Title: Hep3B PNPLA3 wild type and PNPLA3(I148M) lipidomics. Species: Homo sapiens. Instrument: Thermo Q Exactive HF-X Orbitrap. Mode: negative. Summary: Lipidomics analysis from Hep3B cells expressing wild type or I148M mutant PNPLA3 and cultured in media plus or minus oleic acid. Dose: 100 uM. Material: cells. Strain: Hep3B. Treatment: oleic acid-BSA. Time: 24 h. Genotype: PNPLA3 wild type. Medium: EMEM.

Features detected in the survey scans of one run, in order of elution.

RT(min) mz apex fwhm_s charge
11.51 1586.1345 2.5e5 9 1
11.51 844.5325 2.5e5 19 -
11.51 1506.0729 2.0e5 7 -
11.52 872.5554 1.3e5 5 -
11.52 844.4671 1.1e5 7 -
11.52 880.5965 8.5e4 7 -
11.52 727.6005 8.0e4 17 -
11.52 440.4192 6.9e4 37 -
11.54 858.5270 3.6e5 6 1
11.54 814.5617 2.8e5 11 1
11.54 1575.1177 1.5e5 4 -
11.54 1562.1260 1.2e5 4 -
11.54 829.0082 8.4e4 7 -
11.55 769.5633 2.6e5 16 -
11.55 1499.0878 2.4e5 11 -
11.55 1566.0723 1.3e5 6 -
11.55 1612.1505 1.2e5 5 -
11.55 1531.0881 1.2e5 5 -
11.55 397.3689 8.2e4 16 -
11.57 958.5335 9.8e4 5 -
11.57 718.5239 5.0e4 4 -
11.58 701.5579 7.5e4 4 -
11.61 1594.1036 1.9e5 6 -
11.61 1500.0914 9.9e4 10 -
11.61 734.6893 9.1e4 11 -
11.61 594.5111 8.9e4 7 -
11.63 841.5217 3.0e5 8 1
11.63 473.2827 2.3e5 23 1
11.63 723.4981 1.6e5 4 -
11.63 214.1347 1.6e5 59 -
11.63 481.4627 1.4e5 13 -
11.63 1516.0665 1.4e5 7 -
11.63 226.9782 1.4e5 8 -
11.63 719.5858 1.2e5 13 -
11.63 845.5345 1.1e5 11 -
11.63 770.5700 1.1e5 11 -
11.63 860.5853 1.1e5 16 -
11.63 1558.1111 8.2e4 4 -
11.63 297.1532 8.0e4 9 -
11.63 843.5906 7.6e4 4 -
11.63 219.8782 7.5e4 12 -
11.63 482.3360 6.3e4 11 -
11.63 831.6476 5.7e4 13 -
11.64 1552.0575 3.7e5 7 1
11.64 864.5771 2.7e5 12 -
11.64 214.3945 1.9e5 21 -
11.64 1568.0868 1.5e5 11 1
11.64 812.5816 9.2e4 10 -
11.64 202.6325 8.7e4 9 -
11.64 1526.1150 8.3e4 7 -
11.64 810.9589 7.6e4 8 -
11.64 202.6373 7.5e4 8 -
11.64 810.1121 7.0e4 6 -
11.65 1482.0529 3.1e5 6 1
11.65 878.5163 2.3e5 11 -
11.65 1595.1067 1.3e5 11 1
11.65 854.5130 1.3e5 13 1
11.65 824.4861 1.1e5 7 -
11.65 743.6323 9.8e4 12 -
11.65 742.6321 9.5e4 11 -
11.65 297.1625 8.4e4 9 -
11.65 1576.0511 8.4e4 4 -
11.65 1542.0742 7.4e4 6 -
11.67 870.4819 2.6e5 7 1
11.67 481.3325 2.1e5 23 -
11.67 740.1620 1.8e5 9 -
11.67 735.5818 1.5e5 17 -
11.67 411.3845 1.3e5 24 -
11.67 455.4107 9.9e4 12 -
11.67 715.6127 9.9e4 12 -
11.67 1502.0402 9.5e4 3 1
11.68 876.4997 2.5e5 8 1
11.68 467.4469 1.5e5 63 -
11.68 220.8772 8.5e4 12 -
11.68 775.5905 6.9e4 10 -
11.70 777.6341 2.4e5 56 -
11.70 1578.0717 1.2e5 4 1
11.70 815.6481 5.2e4 8 -
11.71 1493.1284 1.4e5 11 1
11.71 879.5185 9.5e4 14 -
11.73 859.5302 9.5e4 4 -
11.74 734.5350 1.0e5 7 -
11.74 1589.1460 5.9e4 4 -
11.75 739.5906 1.0e5 14 -
11.75 928.5672 8.9e4 10 -
11.77 933.5795 2.0e5 10 -
11.77 1555.1645 1.1e5 11 1
11.77 1517.1423 1.1e5 9 -
11.77 705.5272 9.7e4 9 -
11.77 1001.5662 5.7e4 5 -
11.79 1550.2110 2.3e5 9 1
11.79 1529.1483 1.2e5 11 1
11.79 798.0289 9.9e4 10 -
11.79 758.5795 9.8e4 4 -
11.79 702.5871 8.0e4 35 -
11.79 1523.1009 6.5e4 12 -
11.79 1586.1321 6.2e4 15 1
11.80 1581.1804 2.0e5 9 1
11.80 1563.1316 1.2e5 14 1
11.80 787.5741 1.0e5 7 -
11.80 958.5350 7.8e4 13 -
11.80 792.0732 5.7e4 10 -
11.81 736.5812 1.0e5 9 -
11.81 934.5836 7.5e4 12 -
11.83 867.5976 2.2e5 14 -
11.83 425.4002 1.6e5 61 -
11.83 804.2050 1.5e5 11 -
11.83 791.0844 1.4e5 11 -
11.83 797.2034 1.1e5 9 -
11.83 911.5842 1.0e5 5 -
11.83 805.2265 6.6e4 7 -
11.83 216.8793 6.1e4 5 -
11.83 820.5108 5.4e4 7 -
11.83 232.9312 4.3e4 9 -
11.84 1543.1652 2.1e5 10 1
11.84 823.5498 1.3e5 6 -
11.84 795.5877 1.1e5 26 -
11.84 676.4928 9.2e4 9 -
11.84 1607.1942 6.1e4 8 -
11.86 791.5968 1.0e5 5 -
11.86 1583.1875 8.1e4 8 -
11.86 821.6706 7.3e4 8 -
11.86 775.5880 6.9e4 8 -
11.86 1050.6969 6.6e4 4 -
11.86 790.9763 6.2e4 7 -
11.86 300.0964 6.0e4 17 -
11.86 454.4351 5.8e4 22 -
11.86 835.5721 5.7e4 10 -
11.86 207.1443 3.9e4 4 -
11.87 927.5625 1.3e5 11 -
11.87 920.5649 1.3e5 9 1
11.87 964.5522 7.9e4 15 -
11.87 790.1630 5.7e4 4 -
11.89 650.4979 2.4e5 7 1
11.89 1612.1489 1.1e5 11 1
11.89 926.5355 1.1e5 6 -
11.90 899.5668 1.8e5 9 1
11.90 787.5976 1.3e5 12 -
11.90 223.0281 8.7e4 12 -
11.90 770.5703 8.0e4 11 -
11.90 1164.6872 5.5e4 5 -
11.92 859.5524 2.8e5 11 1
11.92 731.5425 2.1e5 13 -
11.92 794.5719 1.7e5 10 -
11.92 214.3979 1.5e5 16 -
11.92 920.5173 8.7e4 10 -
11.92 780.5362 7.4e4 6 -
11.92 845.5348 7.4e4 8 -
11.93 244.9853 1.2e5 57 -
11.93 280.9830 6.2e4 39 -
11.93 239.0596 4.5e4 8 -
11.95 708.5468 2.2e5 8 -
11.95 1099.2726 1.6e5 5 1
11.95 869.5536 1.3e5 9 -
11.95 904.6079 7.6e4 14 -
11.95 482.4665 4.8e4 7 -
11.95 818.5441 4.7e4 5 -
11.96 849.5500 3.2e5 7 -
11.96 850.5580 3.2e5 16 -
11.96 876.4980 9.0e4 8 -
11.96 1486.0848 6.8e4 8 -
11.96 1562.1262 6.5e4 22 -
11.97 884.5647 2.9e5 17 -
11.97 875.5663 2.4e5 9 1
11.97 843.5369 9.7e4 10 -
11.97 831.6472 8.5e4 10 -
11.97 1518.1318 8.2e4 8 -
11.99 922.5797 2.1e5 24 1
11.99 914.5838 1.8e5 8 -
11.99 810.5663 1.7e5 13 1
11.99 894.4823 1.6e5 9 1
11.99 756.5556 1.5e5 15 1
11.99 862.5972 1.2e5 20 -
11.99 1574.1277 1.1e5 16 1
11.99 1510.0830 9.4e4 10 1
12.00 900.4985 1.8e5 8 1
12.00 1530.0524 1.2e5 4 1
12.00 1537.1101 9.0e4 18 -
12.00 1550.1154 9.0e4 16 1
12.00 1513.1020 8.4e4 16 -
12.00 1506.0560 8.2e4 5 1
12.00 758.4018 8.2e4 4 -
12.00 1023.5407 7.9e4 3 -
12.00 741.4882 7.5e4 4 -
12.00 798.5372 7.3e4 6 -
12.00 748.6163 6.8e4 25 -
12.00 770.7229 6.6e4 6 -
12.00 1556.0653 6.3e4 7 1
12.00 851.6285 6.2e4 8 -
12.00 511.4736 6.2e4 16 -
12.00 743.6345 6.0e4 10 -
12.02 1653.0983 9.6e4 4 1
12.02 474.2864 8.4e4 7 -
12.02 203.0597 7.9e4 33 -
12.02 1223.7631 6.9e4 6 1
12.02 770.4965 6.2e4 11 -
12.03 955.5532 3.6e5 6 1
12.03 764.6063 1.8e5 6 -
12.03 672.4981 1.0e5 10 -
12.03 764.1403 8.9e4 7 -
